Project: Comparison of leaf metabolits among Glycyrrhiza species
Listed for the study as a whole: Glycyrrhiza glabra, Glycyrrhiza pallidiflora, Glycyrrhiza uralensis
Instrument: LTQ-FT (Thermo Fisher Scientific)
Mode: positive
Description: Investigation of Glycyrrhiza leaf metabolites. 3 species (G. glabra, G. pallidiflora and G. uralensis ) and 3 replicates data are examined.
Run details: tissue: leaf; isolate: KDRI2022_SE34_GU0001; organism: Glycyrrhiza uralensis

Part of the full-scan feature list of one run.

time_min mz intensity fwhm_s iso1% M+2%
31.86 717.128 3.1e4 26 - -
31.86 381.036 1.7e4 60 - -
31.89 948.175 7.2e4 15 - -
31.89 953.189 6.6e4 27 - -
31.89 946.228 3.3e4 16 - -
31.89 952.163 2.7e4 30 - -
31.89 1181.225 2.2e4 16 - -
31.89 304.053 2.1e4 8 - -
31.89 359.750 1.8e4 15 - -
31.91 1073.379 4.0e4 32 - -
31.91 823.229 3.7e4 11 53 -
31.91 652.148 3.0e4 10 56 -
31.93 359.132 5.2e4 13 - -
31.93 354.176 4.8e4 13 22 -
31.93 271.188 3.0e4 21 - -
31.93 482.260 1.9e4 8 - -
31.93 410.203 1.8e4 11 - -
31.96 309.998 4.4e4 34 - -
31.96 907.396 2.2e4 8 45 -
31.96 487.216 1.9e4 11 - -
31.96 449.179 1.8e4 10 - -
31.96 293.557 1.5e4 13 - -
31.98 415.158 1.7e4 8 - -
31.98 549.056 1.7e4 11 - -
32.00 457.242 8.7e4 10 25 -
32.00 417.249 3.8e4 9 - -
32.00 452.286 2.7e4 9 - -
32.00 249.206 1.6e4 43 - -
32.00 1035.266 1.6e4 7 - -
32.03 932.379 4.8e4 10 42 -
32.05 607.188 3.4e4 10 29 -
32.08 441.103 8.3e4 6 - -
32.08 937.335 2.8e4 11 64 -
32.12 685.199 3.6e4 10 28 -
32.12 609.218 1.5e4 11 - -
32.15 520.077 2.8e4 13 - -
32.17 463.085 9.1e4 11 25 -
32.17 441.090 4.7e4 11 22 -
32.17 967.344 2.4e4 17 44 -
32.19 441.110 3.0e4 10 - -
